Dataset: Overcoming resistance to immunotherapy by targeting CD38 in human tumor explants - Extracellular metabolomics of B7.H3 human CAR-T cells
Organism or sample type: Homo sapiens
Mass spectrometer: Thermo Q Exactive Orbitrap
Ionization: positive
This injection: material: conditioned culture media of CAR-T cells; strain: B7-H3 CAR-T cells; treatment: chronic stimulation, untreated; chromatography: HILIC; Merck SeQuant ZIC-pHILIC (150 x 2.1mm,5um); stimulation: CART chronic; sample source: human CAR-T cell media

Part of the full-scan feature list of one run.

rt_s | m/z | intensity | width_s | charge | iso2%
121 | 307.111 | 3.3e7 | 10 | 1 | -
121 | 189.069 | 2.3e7 | 10 | 1 | 6
121 | 91.054 | 1.4e7 | 10 | 1 | -
121 | 142.032 | 1.2e7 | 10 | - | -
121 | 476.307 | 6.0e6 | 11 | 1 | -
121 | 520.334 | 5.2e6 | 11 | 1 | -
123 | 176.063 | 4.2e6 | 11 | - | -
124 | 432.280 | 1.0e7 | 10 | 1 | -
126 | 309.127 | 3.4e8 | 8 | 1 | 4
126 | 388.254 | 1.6e7 | 8 | 1 | 3
126 | 351.101 | 5.0e6 | 11 | 1 | -
126 | 643.226 | 4.8e6 | 8 | 1 | -
127 | 228.160 | 4.4e7 | 8 | 1 | -
127 | 331.109 | 1.2e7 | 7 | 1 | -
128 | 327.202 | 4.4e6 | 8 | 1 | -
129 | 344.228 | 2.1e7 | 8 | 1 | -
129 | 427.154 | 1.7e7 | 7 | 1 | -
129 | 167.118 | 1.4e7 | 8 | 1 | -
130 | 249.135 | 3.1e7 | 7 | 1 | 2
131 | 300.202 | 2.4e7 | 6 | 1 | 17
131 | 198.113 | 2.1e7 | 9 | 1 | -
131 | 283.175 | 1.5e7 | 6 | 1 | -
131 | 197.129 | 1.0e7 | 8 | 1 | -
131 | 250.108 | 9.2e6 | 6 | 1 | -
132 | 352.133 | 1.8e8 | 6 | 1 | 4
132 | 180.102 | 4.6e7 | 7 | 1 | -
132 | 239.149 | 3.9e7 | 6 | 1 | 2
132 | 528.181 | 3.7e7 | 6 | 1 | 4
132 | 192.160 | 3.6e7 | 7 | 1 | -
132 | 216.123 | 2.7e7 | 9 | 1 | -
132 | 353.117 | 1.6e7 | 6 | 1 | 6
132 | 550.163 | 8.2e6 | 6 | 1 | -
132 | 256.176 | 8.0e6 | 6 | - | -
132 | 374.115 | 6.3e6 | 6 | 1 | -
132 | 247.119 | 6.0e6 | 12 | - | -
132 | 374.171 | 5.7e6 | 7 | 1 | -
132 | 304.129 | 4.7e6 | 10 | 1 | -
134 | 454.111 | 9.2e6 | 8 | 1 | 8
134 | 240.123 | 7.1e6 | 8 | 1 | -
134 | 215.139 | 5.8e6 | 27 | - | -
134 | 112.087 | 4.4e6 | 6 | - | -
134 | 73.076 | 4.3e6 | 6 | - | -
138 | 212.095 | 1.6e7 | 37 | 1 | -
138 | 515.171 | 6.5e6 | 47 | 1 | -
139 | 195.123 | 2.1e7 | 16 | - | -
139 | 184.061 | 1.1e7 | 14 | 1 | -
142 | 239.066 | 2.6e7 | 24 | - | -
143 | 139.123 | 3.1e7 | 14 | 1 | -
143 | 213.087 | 5.6e6 | 16 | 1 | -
145 | 114.092 | 1.3e7 | 12 | 1 | -
145 | 141.066 | 8.9e6 | 13 | 1 | -
147 | 169.134 | 1.7e8 | 14 | 1 | -
147 | 214.108 | 9.0e6 | 15 | 1 | -
147 | 151.123 | 4.7e6 | 15 | 1 | -
149 | 167.082 | 9.4e7 | 14 | 1 | -
149 | 160.076 | 6.4e7 | 12 | 1 | 1
149 | 178.086 | 8.8e6 | 21 | 1 | -
149 | 125.108 | 4.8e6 | 16 | 1 | -
149 | 127.039 | 4.0e6 | 10 | - | -
150 | 109.076 | 6.0e6 | 12 | 1 | -
152 | 181.026 | 7.4e6 | 12 | 1 | -
152 | 104.071 | 5.6e6 | 21 | 1 | -
152 | 172.133 | 4.9e6 | 25 | 1 | -
152 | 213.124 | 4.5e6 | 21 | 1 | -
154 | 85.076 | 6.8e6 | 6 | - | -
157 | 125.071 | 5.6e7 | 13 | 1 | -
159 | 194.081 | 2.0e7 | 25 | 1 | -
159 | 155.118 | 1.9e7 | 15 | 1 | -
159 | 185.092 | 8.9e6 | 29 | 1 | -
159 | 169.097 | 4.2e6 | 31 | - | -
161 | 151.097 | 1.4e7 | 14 | 1 | -
164 | 183.077 | 4.6e6 | 15 | 1 | -
165 | 124.063 | 9.7e6 | 14 | 1 | -
165 | 171.077 | 8.0e6 | 14 | 1 | -
167 | 156.066 | 8.5e7 | 20 | 1 | -
167 | 124.087 | 1.4e7 | 12 | 1 | -
167 | 137.071 | 4.5e6 | 28 | - | -
170 | 111.055 | 1.2e7 | 8 | 1 | -
172 | 154.098 | 6.3e6 | 14 | 1 | -
173 | 166.098 | 3.2e8 | 18 | 1 | -
173 | 149.071 | 3.6e7 | 20 | 1 | -
173 | 190.098 | 2.1e7 | 17 | 1 | -
176 | 155.082 | 3.0e7 | 27 | 1 | -
176 | 102.055 | 2.9e7 | 10 | 1 | -
176 | 128.051 | 5.3e6 | 7 | 1 | -
176 | 118.086 | 4.7e6 | 103 | - | -
180 | 243.098 | 1.2e8 | 14 | 1 | 1
180 | 134.081 | 2.8e7 | 10 | 1 | -
180 | 83.060 | 1.1e7 | 12 | - | -
181 | 79.021 | 3.1e7 | 12 | 1 | 5
181 | 167.093 | 2.2e7 | 6 | - | -
182 | 123.055 | 6.4e8 | 8 | 1 | -
184 | 125.071 | 1.4e7 | 13 | 1 | -
184 | 124.052 | 4.8e6 | 12 | - | -
185 | 167.093 | 3.4e7 | 10 | 1 | -
185 | 425.138 | 1.5e7 | 17 | 1 | 5
185 | 123.052 | 4.7e6 | 8 | - | -
185 | 190.050 | 4.4e6 | 16 | - | -
187 | 83.060 | 1.4e7 | 10 | 1 | -
187 | 98.079 | 7.8e6 | 12 | - | -
187 | 90.055 | 6.7e6 | 12 | - | -
188 | 263.096 | 5.7e6 | 17 | 1 | -
190 | 97.076 | 1.1e8 | 9 | - | -
191 | 355.064 | 1.1e8 | 15 | 1 | 4
191 | 149.071 | 2.6e7 | 18 | - | -
191 | 120.066 | 2.0e7 | 15 | 1 | -
191 | 212.103 | 1.8e7 | 23 | - | -
191 | 246.170 | 1.4e7 | 23 | 1 | -
191 | 141.066 | 7.9e6 | 10 | 1 | -
191 | 113.071 | 7.6e6 | 5 | - | -
191 | 136.087 | 5.3e6 | 16 | 1 | -
191 | 140.082 | 4.8e6 | 15 | - | -
191 | 200.056 | 4.5e6 | 17 | 1 | -
192 | 192.087 | 1.5e7 | 13 | 1 | -
195 | 184.108 | 6.9e6 | 14 | 1 | -
197 | 113.071 | 1.6e7 | 9 | 1 | -
199 | 187.072 | 4.6e6 | 14 | 1 | 22
202 | 102.055 | 7.6e6 | 14 | 1 | -
202 | 259.129 | 4.3e6 | 22 | 1 | -
205 | 88.076 | 4.8e6 | 17 | 1 | -
210 | 185.092 | 9.2e7 | 16 | 1 | 1
213 | 128.090 | 4.5e7 | 10 | 1 | -
213 | 127.082 | 4.7e6 | 20 | - | -
214 | 169.061 | 1.4e7 | 14 | 1 | -
214 | 95.060 | 6.9e6 | 5 | - | -
216 | 184.061 | 9.2e6 | 14 | 1 | -
217 | 127.087 | 6.6e8 | 20 | 1 | -
217 | 109.076 | 5.1e7 | 19 | 1 | -
217 | 202.071 | 1.5e7 | 16 | 1 | -
218 | 170.081 | 2.9e8 | 6 | - | -
219 | 95.060 | 9.9e6 | 5 | 1 | -
219 | 200.056 | 6.5e6 | 13 | 1 | -
220 | 113.071 | 6.8e7 | 13 | 1 | -
220 | 85.076 | 1.2e7 | 8 | - | -
220 | 233.158 | 4.1e6 | 22 | - | -
224 | 232.154 | 3.3e7 | 21 | - | -
225 | 170.081 | 5.2e8 | 13 | 1 | -
225 | 152.071 | 7.2e7 | 15 | 1 | -
225 | 134.060 | 1.2e7 | 8 | 1 | -
225 | 347.141 | 6.7e6 | 13 | 1 | -
225 | 153.074 | 6.5e6 | 14 | 1 | -
228 | 143.082 | 3.1e7 | 13 | 1 | -
228 | 150.055 | 1.5e7 | 13 | - | -
228 | 125.071 | 7.0e6 | 6 | - | -
229 | 168.066 | 2.4e7 | 14 | 1 | 6
232 | 85.076 | 1.0e7 | 5 | - | -
232 | 103.087 | 6.0e6 | 9 | - | -
233 | 150.076 | 7.3e6 | 30 | 1 | -
238 | 279.059 | 5.1e6 | 28 | - | -
239 | 335.106 | 1.5e8 | 32 | 1 | 4
240 | 171.077 | 1.0e7 | 38 | - | -
240 | 215.066 | 5.1e6 | 23 | - | -
245 | 172.061 | 2.1e8 | 17 | 1 | 1
245 | 154.050 | 1.2e7 | 17 | 1 | -
245 | 74.060 | 6.3e6 | 5 | - | -
246 | 215.139 | 6.1e6 | 27 | 1 | -
246 | 215.103 | 5.9e6 | 35 | 1 | -
246 | 112.087 | 4.3e6 | 7 | - | -
248 | 257.077 | 5.1e7 | 31 | 1 | 1
248 | 137.046 | 5.9e6 | 10 | - | -
248 | 251.078 | 4.8e6 | 15 | 1 | -
249 | 157.097 | 1.6e7 | 13 | - | -
249 | 232.082 | 1.1e7 | 14 | 1 | -
249 | 74.060 | 8.7e6 | 7 | 1 | -
250 | 112.051 | 6.4e6 | 6 | 1 | -
251 | 180.087 | 1.5e8 | 31 | 1 | -
254 | 112.051 | 6.3e6 | 7 | 1 | -
254 | 74.060 | 6.0e6 | 7 | - | -
254 | 180.066 | 4.5e6 | 23 | - | -
258 | 130.050 | 1.1e7 | 14 | 1 | -
259 | 125.071 | 8.7e6 | 9 | - | -
263 | 143.082 | 5.9e7 | 17 | - | -
263 | 125.071 | 9.0e6 | 16 | - | -
263 | 127.039 | 7.0e6 | 16 | 1 | -
263 | 112.039 | 6.4e6 | 9 | 1 | 30
263 | 155.082 | 5.8e6 | 14 | 1 | -
263 | 186.076 | 4.4e6 | 11 | 1 | -
265 | 126.055 | 4.0e6 | 20 | - | -
266 | 220.118 | 6.3e7 | 17 | 1 | 1
266 | 290.123 | 1.7e7 | 16 | 1 | 2
266 | 310.130 | 1.1e7 | 52 | 1 | -
266 | 410.121 | 5.1e6 | 14 | 1 | 11
268 | 328.139 | 1.7e7 | 41 | 1 | -
268 | 83.060 | 5.1e6 | 106 | - | -
270 | 115.087 | 4.0e6 | 10 | - | -
271 | 466.176 | 3.0e7 | 22 | 1 | 3
272 | 157.097 | 4.6e7 | 9 | 1 | -
273 | 218.139 | 4.7e7 | 21 | 1 | 1
274 | 169.134 | 1.3e7 | 24 | 1 | -
274 | 114.062 | 6.9e6 | 7 | - | -
276 | 166.073 | 7.0e6 | 18 | - | -
278 | 311.146 | 4.3e6 | 15 | 1 | -
279 | 114.066 | 1.1e9 | 16 | 1 | -
279 | 227.125 | 7.6e7 | 13 | 1 | -
279 | 115.070 | 5.0e7 | 15 | 1 | -
279 | 117.085 | 3.0e7 | 16 | 1 | -
279 | 115.063 | 1.2e7 | 16 | 1 | -
279 | 136.048 | 4.3e6 | 14 | - | -
280 | 198.088 | 1.3e8 | 44 | - | -
280 | 289.055 | 1.8e7 | 23 | 1 | 2
